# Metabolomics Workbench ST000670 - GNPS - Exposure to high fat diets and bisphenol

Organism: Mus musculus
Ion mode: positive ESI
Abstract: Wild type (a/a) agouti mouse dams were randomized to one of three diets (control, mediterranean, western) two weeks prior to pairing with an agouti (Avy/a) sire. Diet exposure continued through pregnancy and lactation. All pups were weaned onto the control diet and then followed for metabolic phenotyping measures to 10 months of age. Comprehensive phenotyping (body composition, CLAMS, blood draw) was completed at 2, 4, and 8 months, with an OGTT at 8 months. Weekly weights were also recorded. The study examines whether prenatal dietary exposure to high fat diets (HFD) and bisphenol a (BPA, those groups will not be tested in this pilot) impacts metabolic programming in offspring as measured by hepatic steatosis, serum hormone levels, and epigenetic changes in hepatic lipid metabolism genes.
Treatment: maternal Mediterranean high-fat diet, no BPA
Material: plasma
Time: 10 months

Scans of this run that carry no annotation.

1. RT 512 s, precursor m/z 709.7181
strong (>30%): 88.1126 631.5643 676.6171 709.7148
medium (5-30%): 264.2659 339.2865 367.3206 604.6030 616.1723 622.6183 632.6221 645.5942 666.6015
weak (<5%): 59.0615 282.2791 617.1748 631.6008 649.5652 676.5449

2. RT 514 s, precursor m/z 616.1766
strong (>30%): 264.2681 604.6024 616.1773
medium (5-30%): 252.2680 282.2782 557.1678 586.5937 604.5326
weak (<5%): 340.3559 574.5746

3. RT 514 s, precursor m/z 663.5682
strong (>30%): 264.2683 630.6188
medium (5-30%): 252.2689 282.2783 369.3501 604.6047 612.6052 616.1765 663.5751
weak (<5%): 295.2282 551.3250 600.6016 607.3907 628.6024 630.4795 630.5678

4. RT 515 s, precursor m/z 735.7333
strong (>30%): 88.1128 369.3506 722.6061 735.7322
medium (5-30%): 184.0732 264.2684 630.6184 648.6306 671.6115 687.5734
weak (<5%): 161.1324 233.2294 257.2258 282.2792 301.2145 319.2274 339.2898 604.5018 671.5568 704.5995 718.5592

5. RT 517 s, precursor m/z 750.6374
strong (>30%): 739.6333 750.6382
medium (5-30%): 369.3519 727.5643 739.5538
weak (<5%): 88.1123 282.2805 310.3109 370.3566 383.3680 631.6269 739.4324 739.5078 748.2330

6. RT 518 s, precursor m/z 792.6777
strong (>30%): 763.6172
medium (5-30%): 88.1130 184.0728 758.5730
weak (<5%): 369.3511 491.3703 493.3929 519.4157 579.5252 603.5369 607.5686 651.5317 757.6354 758.2217 761.1765 763.2167 764.2246 780.5472 782.5772

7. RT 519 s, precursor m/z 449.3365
strong (>30%): 59.0622 436.3403 449.3376
medium (5-30%): 149.0215 279.1594 391.2821 413.2674
weak (<5%): 436.2898

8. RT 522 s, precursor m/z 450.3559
strong (>30%): 59.0620 149.0231
medium (5-30%): 60.0659 60.0836 88.1131
weak (<5%): 60.0926 236.1573

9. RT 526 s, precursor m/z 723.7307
strong (>30%): 369.3512 370.3546 658.6090 723.7316
medium (5-30%): 88.1127 618.6172 688.5699 706.5807
weak (<5%): 135.1160 147.1159 161.1319 243.2104 301.2160 302.2191 319.2264 320.2290 636.6260 670.5638

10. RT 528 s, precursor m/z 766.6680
strong (>30%): 737.6174 766.6677
medium (5-30%): 88.1129
weak (<5%): 581.5368 701.5474 725.5464 737.7471

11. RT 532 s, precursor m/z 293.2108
strong (>30%): 279.0912 293.2102
medium (5-30%): 102.1272 149.0230 177.0380 195.0168 195.0532 201.0491 219.0562 237.0973 279.1141 279.1564
weak (<5%): 60.0857 88.1147 95.0480 121.0728 149.0431 173.0527 177.0059 177.0547 183.0377 209.0678 219.0914 237.0299 237.0610 237.1501

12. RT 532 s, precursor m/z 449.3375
strong (>30%): 59.0623 369.3519 449.3382
medium (5-30%): 147.1157 161.1309 215.1819 243.2088 259.2422 293.2173
weak (<5%): 133.1037 135.1187 149.1276 151.1476 175.1490 179.1826 217.2032 257.2256 285.2625 287.2714 369.0062 369.3167

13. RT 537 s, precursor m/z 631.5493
strong (>30%): 369.3510 445.3661
medium (5-30%): 135.1152 139.0737 179.1126 243.2132 263.2025 264.2669 287.2740 307.3013 403.3696 417.3738 427.3493 427.3654 445.2422 445.4669
weak (<5%): 59.0694 95.0866 161.1312 165.0892 171.1167 175.1100 177.0892 189.1632 193.0844 203.1737 203.1866 204.1325 263.1597 273.2567 289.2721 291.2154 369.3773 614.4478

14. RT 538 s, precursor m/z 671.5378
strong (>30%): 607.5652 632.6331 671.5364
medium (5-30%): 264.2670 303.1931 341.3061 369.3514 614.6236 636.5991 642.5992 642.6284
weak (<5%): 285.1801 370.3501 625.5882 632.5396 642.5114

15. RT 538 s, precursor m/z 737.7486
strong (>30%): 88.1129 737.7487
medium (5-30%): 632.6331 650.6443 708.6965
weak (<5%): 264.2687 282.2791 383.3645 384.3711 409.3346 411.3462 575.5041 579.5320 614.6241 671.5402 708.6086 720.5326 720.5977

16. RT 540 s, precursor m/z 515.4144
strong (>30%): 363.1722 475.2955 492.4012
medium (5-30%): 143.0148 251.0405 329.2176 332.1245 492.3124
weak (<5%): 125.1072 161.0215 301.2238 415.0831 419.2456

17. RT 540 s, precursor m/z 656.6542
strong (>30%): 608.6314 656.6462
medium (5-30%): 268.2991 340.3561 565.5532 583.5626 590.6146
weak (<5%): 245.2238 263.2338 286.3112 313.2722 383.3241 439.3769 467.4076 515.4110 573.5530 591.3832 591.5568 591.5828 600.4636 600.5203 600.5939 608.5490 608.5861 609.3773 638.6534 654.5344

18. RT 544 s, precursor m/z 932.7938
strong (>30%): 932.7919
medium (5-30%): 577.5190 603.5336 605.4765 631.4927 632.4985 633.5036 897.7501 904.7509 915.7659
weak (<5%): 59.0625 184.0726 277.2181 293.2116 294.2130 295.2259 493.3901 531.4099 533.4202 578.5234 601.5256 604.5356 605.5418 613.4864 615.4990 617.5117 635.5193 641.5151 831.7029 845.6853 846.6931 869.7285 874.7204 879.7422 887.5720 887.7291

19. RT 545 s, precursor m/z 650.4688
strong (>30%): 650.4657
medium (5-30%): 264.2674 339.2886 478.3849 591.5695 609.5856 626.6144 632.6332
weak (<5%): 252.2704 282.2773 339.3140 341.3045 349.2038 350.1864 368.3886 372.3733 388.2376 429.3677 441.2886 443.3024 444.3006 478.4431 553.4481 592.3780 607.6184 614.6212 642.6454

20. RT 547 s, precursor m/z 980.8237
strong (>30%): 879.7454 951.7731 980.8181
medium (5-30%): 88.1132 597.4830 597.5026 599.5018 601.5159 914.7741 951.7092 963.7225
weak (<5%): 686.6392 795.6406 861.7321 914.8131 914.8655 922.7252 945.7537 951.5331 951.6457 963.7861

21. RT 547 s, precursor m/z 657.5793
strong (>30%): 634.6483 652.6578
medium (5-30%): 266.2859 284.2937 368.3883 657.5784
weak (<5%): 337.2751 616.6387 617.5849

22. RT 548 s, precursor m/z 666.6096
strong (>30%): 264.2695 646.6486 666.6038
medium (5-30%): 282.2794 634.6451 648.6530 657.5765 664.6559
weak (<5%): 252.2696 265.2731 278.2847 279.1975 292.2999 369.3520 370.3629 496.2705 616.6190 628.6231 628.6397 647.5585 652.6624 664.4613 664.5571 664.5898

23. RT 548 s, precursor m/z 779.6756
strong (>30%): 760.5820 765.5974
medium (5-30%): 492.3418 580.5363 599.5076 744.6248 762.6452 765.4229 765.7731
weak (<5%): 184.0719 463.3832 485.3708 618.1723 732.5947 762.6244 765.6927

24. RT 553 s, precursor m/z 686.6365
strong (>30%): 369.3501 467.4101 684.6204 686.6342
medium (5-30%): 368.3405 370.3534 371.3589 383.3185 387.3652 411.3434 439.3788 495.4310 523.4739 529.4646 551.5027 647.4560 647.5254 649.5889 651.6022 684.5364
weak (<5%): 179.1457 189.1638 215.1778 219.2258 243.2097 287.2699 297.2422 317.2110 411.3732 412.3443 495.4631 497.4576 647.5622 647.5914 647.6515 684.6737

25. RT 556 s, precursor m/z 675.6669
strong (>30%): 360.3509 640.6253
medium (5-30%): 638.5796 641.6926 641.9097 642.0682 642.1068 642.2766 642.4745 642.6648 642.8741 658.6384 675.6631
weak (<5%): 281.2837

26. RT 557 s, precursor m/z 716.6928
strong (>30%): 59.0626 703.6943 716.6912
weak (<5%): 640.6277 680.6209 703.5565 703.5927

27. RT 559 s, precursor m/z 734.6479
strong (>30%): 184.0730 369.3520 682.6266 710.6347 734.6397
medium (5-30%): 367.3355 395.3636 411.3453 413.3728 437.3619 577.5167 671.5777 692.6956 710.5546 710.6979 711.5635
weak (<5%): 247.2396 257.2277 303.2361 342.2115 366.2088 367.3706 383.3672 387.3638 409.3258 439.3706 549.4734 605.5560 616.1774 647.5882 692.6354 711.5930 716.6315 717.6426 717.7091 732.3133

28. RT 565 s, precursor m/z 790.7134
strong (>30%): 184.0727 465.3938 492.4134 493.4161 601.5122 762.5958 762.6581 773.6552
medium (5-30%): 102.1281 463.3777 489.3936 491.4076 573.4857 575.5033 600.5061 680.6215 687.5676 756.5525 772.5468
weak (<5%): 88.1137 185.0752 263.2382 369.3521 467.4120 485.6600 486.6685 490.3940 494.4277 495.4197 519.4306 599.5045 602.5166 745.6280 760.1908 762.5500

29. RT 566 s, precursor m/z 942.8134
strong (>30%): 906.2585 942.8082
medium (5-30%): 429.0889 603.5317 907.7714
weak (<5%): 239.0953 287.2330 299.0619 339.2909 355.0695 359.0291 539.2684 575.4987 577.5172 597.4816 599.4974 601.5163 615.4969 617.5087 621.5408 625.5155 627.5353 629.5493 645.5435 871.7444 889.7666 893.7108 893.7927 897.7443 905.7773 906.6928 906.7373 906.7834 925.7829

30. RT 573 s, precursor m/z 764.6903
strong (>30%): 493.4243 750.6725
medium (5-30%): 102.1280 465.3904 467.4102 491.4090 519.4423 521.4551 547.4689 575.5058 579.5333 750.5545
weak (<5%): 184.0734 549.4872 617.1855 747.6368 750.7679

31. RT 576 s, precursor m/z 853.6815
strong (>30%): 817.6115 853.6844
medium (5-30%): 812.6077 817.7018
weak (<5%): 59.0620 184.0720 759.5747

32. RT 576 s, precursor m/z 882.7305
strong (>30%): 853.6833 882.7305
medium (5-30%): 184.0725 817.6097 853.7780
weak (<5%): 59.0614 88.1137 313.2750 505.4222 522.5160 551.5067 575.5004 578.5129 579.5291 580.5228 585.4510 599.4989 602.5412 609.5351 625.5216 771.6417 793.5681 795.6163 812.6240 817.6938 820.6282 822.5255 823.6378 836.6809 847.7972 853.4710 853.6117 865.6592 865.6882 865.7630 865.7921

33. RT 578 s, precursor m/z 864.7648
strong (>30%): 810.5989 864.7616
medium (5-30%): 184.0731 549.4893 565.4810 577.5182 591.4976 769.6339 847.6809 847.7332
weak (<5%): 543.4408 573.4869 575.5023 593.5117 597.4868 599.5034 829.7287

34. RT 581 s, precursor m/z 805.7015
strong (>30%): 782.5672
medium (5-30%): 184.0727 805.6993
weak (<5%): 599.5009 723.4871

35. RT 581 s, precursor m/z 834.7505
strong (>30%): 808.5801
medium (5-30%): 184.0733 577.5184 782.5640
weak (<5%): 575.5046 603.5328 625.5142 749.5157 805.5391

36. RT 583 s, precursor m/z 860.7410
strong (>30%): 821.6592 860.7370
medium (5-30%): 88.1123 549.4866 575.5013 601.5175 603.5316 831.5620 831.7137
weak (<5%): 184.0725 519.4426 541.4188 577.5239 759.5665 832.5926 843.7025

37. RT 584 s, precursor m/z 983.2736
strong (>30%): 925.7816 963.7278 980.2822 983.2762
medium (5-30%): 291.2312 299.0586 355.0685 429.0906 503.1097 603.5389 655.4890 920.7310 966.7560 980.7493
weak (<5%): 239.0936 347.2571 359.0241 415.0307 506.1105 822.6593 885.7859 895.7269 898.7104 920.7654 920.8328 925.6439 925.7245 963.6442 966.7185 979.7998 980.5073 980.5439 980.6439 980.8222

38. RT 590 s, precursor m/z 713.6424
strong (>30%): 369.3519 706.6121 713.6421
medium (5-30%): 367.3365 385.3467 429.3734 671.5733
weak (<5%): 147.1169 161.1324 165.0931 175.1492 177.0921 215.1791 233.2247 243.2104 257.2271 259.2459 303.2327 321.2423 344.2300 689.5834

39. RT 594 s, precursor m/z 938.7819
strong (>30%): 918.7519 938.7855
medium (5-30%): 88.1133 573.4854 575.5020 577.5173 597.4869 621.4862 623.5014 647.5012 901.7251
weak (<5%): 203.1770 269.2255 287.2372 311.2558 313.2717 337.2725 339.2899 571.4683 591.4988 599.5016 601.5185 603.5363 617.5118 619.5302 625.5164 639.4990 665.5096 903.7452 921.7479

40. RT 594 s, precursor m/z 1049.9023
strong (>30%): 1049.8970
medium (5-30%): 184.0728 938.7831 1031.9000
weak (<5%): 575.5016 577.5169 597.4844 623.5000 665.5085 767.6443 769.6537 793.6525 918.7559 921.7524
